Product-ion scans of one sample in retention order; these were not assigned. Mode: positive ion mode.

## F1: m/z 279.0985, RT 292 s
# Ion m/z|INTENSITY [%]
57.0713|4
67.0945|2
77.9686|2
149.0261|69
173.0545|3
201.0499|28
219.0607|39
279.0981|100

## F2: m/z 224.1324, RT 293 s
# Ion m/z|INTENSITY [%]
53.0398|2
58.0663|16
60.0821|10
72.9383|2
77.0399|3
79.0556|25
91.0558|18
93.0715|71
95.0511|3
103.0562|3
105.0466|4
113.9656|6
119.0515|8
121.0670|20
141.9606|2
155.9774|3
159.9725|2
165.0576|39
200.9763|3
224.1319|100

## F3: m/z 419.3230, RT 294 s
# Ion m/z|INTENSITY [%]
57.0711|55
71.0868|91
85.1026|52
90.0056|5
97.9053|5
127.1501|4
128.9602|4
149.0260|100

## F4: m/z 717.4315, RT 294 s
# Ion m/z|INTENSITY [%]
53.0424|5
70.0664|100
72.0820|27
86.0979|71
99.0321|6
120.0829|80
130.1715|6
132.1043|11
181.0997|6
185.1682|41
213.1631|21
219.1530|6
229.1588|81
277.1229|13
358.2049|7
360.2329|9
406.1592|7
489.2784|14
522.1168|7
612.7501|7
658.0734|7

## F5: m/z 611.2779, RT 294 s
# Ion m/z|INTENSITY [%]
95.0873|8
119.0876|8
126.0242|80
143.0882|8
145.1040|7
157.1039|14
159.1197|7
169.1042|10
171.1196|7
183.1199|13
185.1350|12
197.1355|10
199.1516|9
208.0677|23
209.1361|16
225.1675|9
227.1475|15
229.1625|9
235.1525|11
253.1625|12
317.2322|19
335.2422|58
353.2542|16
460.2587|39
478.2707|100
496.2823|22
514.2928|59
531.3159|15

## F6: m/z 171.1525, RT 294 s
# Ion m/z|INTENSITY [%]
55.0554|30
72.0457|100
83.0869|36
89.0725|90
89.9413|9
97.1027|4
100.1135|5
111.0456|5
111.0822|10
114.9437|4
130.0253|4
130.9687|6
148.9795|10
171.1523|84

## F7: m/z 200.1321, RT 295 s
# Ion m/z|INTENSITY [%]
55.0554|12
55.9357|57
72.9385|23
73.9463|6
74.0978|11
81.0716|5
83.0871|26
88.9700|17
89.9415|10
90.9493|12
107.9522|12
114.9736|17
117.9370|11
125.9637|6
126.0937|57
128.9532|100
135.9480|32
146.9641|35
153.9588|16
158.9642|26
176.9751|17
200.1317|29

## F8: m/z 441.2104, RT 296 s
# Ion m/z|INTENSITY [%]
89.0401|6
89.1088|2
117.0354|21
145.0309|57
149.0622|8
164.1426|2
177.0577|100
248.1319|4
265.1594|36
276.3213|2
291.1396|2
441.2080|5

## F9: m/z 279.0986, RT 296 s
# Ion m/z|INTENSITY [%]
57.0709|4
63.0238|2
126.0743|3
132.0822|3
149.0260|64
171.0389|3
173.0540|4
193.8527|2
201.0497|28
219.0608|42
279.0978|100

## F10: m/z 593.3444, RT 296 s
# Ion m/z|INTENSITY [%]
55.0553|3
83.0872|3
120.0825|3
121.0909|4
136.0782|12
164.0735|13
180.1053|5
211.1266|15
212.1345|10
225.1425|12
226.1489|3
269.1333|4
270.1409|8
271.1484|9
283.1483|6
285.1648|39
343.1710|57
344.1784|100
345.1782|5
468.2565|13
469.2658|9
593.3430|90

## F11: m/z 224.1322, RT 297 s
# Ion m/z|INTENSITY [%]
53.0397|2
56.9433|1
58.0664|14
60.0821|8
77.0400|2
79.0556|24
91.0559|20
93.0715|68
95.0508|5
103.0561|3
105.0466|4
113.9655|4
119.0514|8
121.0671|20
141.9617|2
155.9777|3
159.9725|2
165.0576|37
200.9752|3
224.1320|100

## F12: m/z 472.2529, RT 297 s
# Ion m/z|INTENSITY [%]
108.0461|6
120.0826|3
124.0778|10
138.0937|7
162.0943|2
168.0684|7
180.1050|100
303.1755|22
347.1658|24
472.2514|8

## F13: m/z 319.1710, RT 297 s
# Ion m/z|INTENSITY [%]
79.0557|3
93.0713|3
106.0673|13
108.0829|2
120.0825|4
124.0778|10
132.0831|8
134.0624|15
135.0703|4
136.0777|4
148.0783|100
149.0867|2
150.0937|5
166.0891|85
176.0735|8
178.0893|3
194.0845|43
217.9793|2
231.1525|4
273.1639|21
278.2578|2
291.1757|4
301.1592|16
319.1708|6

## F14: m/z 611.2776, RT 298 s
# Ion m/z|INTENSITY [%]
95.0870|9
105.0718|8
119.0878|8
126.0242|94
143.0883|10
145.1037|8
157.1036|10
169.1035|12
183.1199|12
185.1343|10
197.1359|7
199.1506|9
208.0676|25
209.1356|15
211.1526|7
223.1524|8
227.1469|16
235.1512|10
243.1783|8
261.1692|8
317.2322|16
335.2424|48
353.2532|9
460.2598|31
478.2700|100
496.2780|22
514.2924|56
531.3178|12

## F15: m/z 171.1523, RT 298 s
# Ion m/z|INTENSITY [%]
55.0555|22
59.9035|3
72.0457|100
83.0869|30
89.0725|85
100.1142|5
123.1629|4
130.9688|4
148.9800|10
162.7954|4
171.1521|78

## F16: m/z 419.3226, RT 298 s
# Ion m/z|INTENSITY [%]
57.0711|51
71.0868|100
85.1026|55
121.0305|8
127.1504|8
149.0260|88
314.2781|5

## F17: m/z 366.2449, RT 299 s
# Ion m/z|INTENSITY [%]
51.0376|5
55.0554|19
66.0800|8
70.8867|8
81.9069|6
83.0868|46
97.0667|8
108.0826|89
126.0935|38
136.0785|40
150.0940|80
168.1046|84
178.0894|53
180.1051|14
196.1004|27
230.1600|7
275.1776|11
293.1899|11
303.1744|60
321.1862|100
336.7500|8

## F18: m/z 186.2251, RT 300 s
# Ion m/z|INTENSITY [%]
55.9355|6
57.0711|8
59.9417|4
74.0977|4
100.9686|4
115.9561|5
116.9540|3
118.9694|7
119.9772|13
128.9530|3
130.1613|17
181.9538|3
186.2249|100

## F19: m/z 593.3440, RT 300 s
# Ion m/z|INTENSITY [%]
55.0553|2
83.0868|4
121.0906|4
126.0934|2
136.0783|12
164.0735|12
180.1049|5
211.1265|14
212.1349|8
225.1419|10
226.1491|2
269.1333|4
270.1407|7
271.1493|8
283.1487|4
284.1566|2
285.1648|38
343.1289|3
343.1710|55
344.1781|100
345.1780|5
468.2565|12
469.2659|9
593.3429|86

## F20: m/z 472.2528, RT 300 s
# Ion m/z|INTENSITY [%]
108.0462|6
120.0830|4
121.0909|2
124.0779|12
138.0937|6
162.0937|2
168.0684|7
180.1050|100
303.1755|22
347.1657|31
472.2529|9

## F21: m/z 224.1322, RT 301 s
# Ion m/z|INTENSITY [%]
53.0398|2
58.0664|14
60.0820|12
77.0401|2
79.0556|26
79.9532|2
91.0558|22
93.0715|74
95.0507|6
97.9703|2
103.0560|3
105.0468|4
113.9657|3
114.9495|2
119.0512|11
121.0670|27
124.0787|2
131.9764|2
141.9609|2
159.9720|3
165.0575|41
200.9754|4
224.1319|100

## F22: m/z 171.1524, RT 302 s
# Ion m/z|INTENSITY [%]
55.0555|17
59.8908|3
69.0712|3
72.0457|100
79.0339|3
83.0870|31
89.0725|83
111.0825|7
148.9792|13
153.0937|4
171.1522|80

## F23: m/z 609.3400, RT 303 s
# Ion m/z|INTENSITY [%]
55.0554|7
65.9344|5
83.0869|13
126.0929|5
240.1284|8
241.1390|7
253.1385|8
281.1323|5
285.1275|16
295.1510|5
298.1491|6
299.1453|26
300.1504|8
341.1556|14
359.1650|33
424.2331|7
425.2357|8
463.9374|5
466.2410|15
484.2526|100
549.3153|7
609.3386|27

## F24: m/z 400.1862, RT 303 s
# Ion m/z|INTENSITY [%]
55.0556|3
69.0711|10
79.0555|3
81.0713|8
95.0871|5
108.0133|5
109.0665|7
111.1184|3
121.0667|5
123.1186|3
126.0243|100
137.0622|53
139.1143|5
149.0626|4
163.0778|14
177.0941|58
189.0948|4
191.1109|6
203.9104|3
247.1730|5
257.1581|9
264.1299|8
275.1695|15
314.1837|3
400.1876|7

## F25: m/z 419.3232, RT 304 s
# Ion m/z|INTENSITY [%]
57.0711|51
71.0868|100
85.1027|52
127.1509|5
149.0262|97
167.0368|6

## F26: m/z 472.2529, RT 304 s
# Ion m/z|INTENSITY [%]
108.0462|6
120.0831|4
124.0777|10
138.0938|7
168.0683|6
180.1051|100
303.1758|19
347.1656|29
472.2522|7

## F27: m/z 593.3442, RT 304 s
# Ion m/z|INTENSITY [%]
55.0555|3
79.0554|2
120.0832|3
121.0907|4
136.0781|11
164.0732|12
180.1047|4
211.1268|13
212.1348|10
217.9620|2
225.1421|10
241.8725|2
269.1321|5
270.1398|8
271.1473|8
283.1498|4
285.1641|39
329.1556|3
332.8952|3
343.1708|47
344.1786|100
345.1808|4
458.9089|3
460.2610|3
468.2583|11
469.2643|7
593.3422|71

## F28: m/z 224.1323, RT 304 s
# Ion m/z|INTENSITY [%]
58.0664|14
60.0820|10
79.0556|23
91.0558|17
93.0715|81
95.0509|4
103.0558|3
105.0466|3
113.9655|3
119.0513|7
121.0670|28
155.9775|3
159.9727|3
165.0576|37
167.2105|2
200.9753|3
224.1320|100

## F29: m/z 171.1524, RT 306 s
# Ion m/z|INTENSITY [%]
55.0555|21
56.0844|3
72.0457|87
83.0870|25
89.0725|80
89.9413|6
91.1023|3
100.1136|9
121.9227|3
125.0975|4
130.9691|4
148.1378|4
148.9798|7
171.1522|100

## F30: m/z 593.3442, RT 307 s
# Ion m/z|INTENSITY [%]
55.0556|5
57.9778|3
83.0868|4
92.9467|3
133.0352|3
136.0779|15
164.0735|11
166.0888|4
180.1050|6
211.1263|13
212.1338|10
225.1424|9
269.1330|7
270.1407|5
271.1492|6
275.2393|4
283.1487|6
285.1648|33
343.1708|51
344.1782|100
378.7873|4
468.2560|10
469.2628|6
593.3435|80

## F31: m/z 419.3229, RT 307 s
# Ion m/z|INTENSITY [%]
55.0722|4
57.0711|45
71.0868|100
80.9680|4
85.1026|48
127.1505|6
149.0259|80
195.9044|5

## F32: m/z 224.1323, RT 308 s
# Ion m/z|INTENSITY [%]
53.0399|2
58.0663|15
60.0820|8
77.0398|2
79.0556|25
91.0558|23
93.0715|75
95.0508|7
103.0561|3
105.0464|4
113.9657|7
119.0511|6
121.0670|24
124.0780|4
141.9605|3
155.9771|3
159.9719|3
165.0574|44
200.9754|2
224.1318|100

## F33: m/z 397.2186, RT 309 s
# Ion m/z|INTENSITY [%]
55.0555|11
83.0869|14
107.0512|3
126.0934|8
196.1160|4
197.0863|3
198.0947|3
199.1037|3
210.2200|3
212.1102|8
266.9138|3
272.1324|100
339.0482|3
397.2179|13

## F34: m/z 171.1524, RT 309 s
# Ion m/z|INTENSITY [%]
55.0555|21
72.0457|100
83.0869|30
89.0725|78
100.1141|5
107.0875|4
111.0826|7
118.0585|4
122.8369|3
125.0983|5
130.9682|3
148.9799|9
171.1523|92

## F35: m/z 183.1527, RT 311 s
# Ion m/z|INTENSITY [%]
55.0555|2
56.9435|3
57.0712|20
72.0821|100
72.9383|4
85.0663|2
97.9704|4
100.0773|4
113.9658|19
123.0831|2
131.9768|6
141.9613|3
156.1408|8
159.9720|4

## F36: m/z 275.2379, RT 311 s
# Ion m/z|INTENSITY [%]
81.0711|9
149.1355|7
166.1627|12
168.8514|6
212.1682|100
226.1379|7
230.1796|18

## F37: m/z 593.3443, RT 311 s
# Ion m/z|INTENSITY [%]
83.0872|4
108.0829|3
136.0784|18
164.0739|15
211.1273|15
212.1346|8
219.8752|3
225.1421|14
226.1476|4
269.1325|5
270.1395|5
271.1509|6
285.1649|41
343.1709|49
344.1789|100
345.1815|5
421.8962|4
422.8849|3
460.2576|4
468.2540|9
469.2619|7
593.3427|90

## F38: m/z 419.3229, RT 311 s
# Ion m/z|INTENSITY [%]
51.9778|4
57.0712|46
71.0868|100
80.0165|5
85.1027|51
143.1596|5
149.0259|98
167.9224|4
294.1401|7
295.1444|9

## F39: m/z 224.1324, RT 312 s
# Ion m/z|INTENSITY [%]
56.9435|2
58.0664|14
60.0821|9
77.0399|3
79.0556|21
91.0558|20
93.0716|72
95.0508|3
103.0560|3
105.0466|3
113.9657|5
114.9504|2
119.0513|9
121.0670|23
124.0782|4
141.9615|3
155.9773|3
159.9724|3
165.0577|38
177.9595|2
200.9761|4
224.1320|100

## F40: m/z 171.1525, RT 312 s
# Ion m/z|INTENSITY [%]
55.0555|22
59.0889|3
69.0712|5
72.0457|100
83.0872|33
83.0918|7
89.0726|94
102.1274|3
111.0459|6
111.0827|5
148.9796|10
171.1523|91

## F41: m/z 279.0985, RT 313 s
# Ion m/z|INTENSITY [%]
57.0711|4
57.9644|2
65.9188|3
71.0492|2
75.8728|2
95.0509|3
149.0259|66
173.0548|7
201.0502|29
219.0607|37
279.0981|100

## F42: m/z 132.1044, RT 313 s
# Ion m/z|INTENSITY [%]
69.0712|5
79.0003|3
86.0979|100
88.0058|18
89.0036|11
97.0113|7
98.0090|6
115.9661|4
116.9743|2
117.9618|3
132.1045|3

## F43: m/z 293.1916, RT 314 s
# Ion m/z|INTENSITY [%]
55.0554|9
83.0870|10
108.0827|75
122.0984|4
149.0262|3
150.0936|14
168.1048|100
215.8548|3
236.8026|3
263.2350|4
293.1906|11

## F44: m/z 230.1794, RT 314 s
# Ion m/z|INTENSITY [%]
55.0554|10
57.0713|4
67.0554|7
69.0712|18
72.9832|2
79.0557|3
79.0994|2
81.0712|13
83.0870|17
85.0661|2
93.0267|2
93.0715|14
95.0874|4
97.0664|6
100.0773|7
107.0872|12
109.1036|3
111.0824|4
121.1034|5
135.1183|3
149.1351|18
166.1617|19
167.1458|9
184.1727|6
194.1568|3
212.1681|100

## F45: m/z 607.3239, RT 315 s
# Ion m/z|INTENSITY [%]
86.0260|2
96.0825|3
120.0829|3
121.0901|2
124.0780|23
136.0782|4
138.0935|6
162.0938|3
164.0731|7
180.1051|100
303.1756|48
315.1413|4
317.1544|8
375.2574|2
482.2370|8

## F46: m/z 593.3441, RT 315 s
# Ion m/z|INTENSITY [%]
55.0555|3
57.9516|3
70.0057|3
136.0781|14
140.8782|4
164.0734|15
211.1266|14
211.8732|4
212.1346|12
222.0937|3
225.1427|9
270.1393|4
271.1492|12
281.8152|4
283.1484|5
285.1649|38
307.0572|3
343.1708|54
344.1781|99
345.1835|4
456.5105|4
464.7656|4
468.2566|13
469.2661|9
593.3438|100

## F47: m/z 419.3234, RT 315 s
# Ion m/z|INTENSITY [%]
57.0711|46
71.0868|100
85.1026|39
120.9562|5
127.1506|6
144.0647|5
149.0258|82
290.1569|4

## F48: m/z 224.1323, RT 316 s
# Ion m/z|INTENSITY [%]
53.0397|2
56.9434|2
58.0664|14
60.0821|8
77.0398|2
79.0556|22
91.0557|16
93.0715|64
95.0508|5
103.0557|2
105.0463|4
113.9658|5
119.0513|8
121.0670|24
131.9768|2
141.9612|2
155.9785|2
159.9716|3
165.0575|34
200.9762|3
224.1319|100

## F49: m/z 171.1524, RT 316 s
# Ion m/z|INTENSITY [%]
55.0555|27
59.0370|3
72.0457|98
83.0870|29
89.0725|100
91.0243|3
95.0872|4
109.1030|7
111.0827|7
114.0769|4
130.9693|5
148.9797|10
171.1522|97

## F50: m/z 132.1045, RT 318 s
# Ion m/z|INTENSITY [%]
69.0711|8
72.0820|2
86.0979|100
88.0058|19
89.0034|12
97.0112|7
98.0089|8
115.9665|2

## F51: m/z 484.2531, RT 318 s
# Ion m/z|INTENSITY [%]
74.0753|4
110.0621|11
152.0733|19
156.1485|4
164.0735|6
166.0892|17
180.1046|15
271.1486|15
303.1750|9
331.1716|25
359.1660|100
395.1638|5
484.2495|10

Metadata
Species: Mus musculus
Instrument: Q Exactive
Study: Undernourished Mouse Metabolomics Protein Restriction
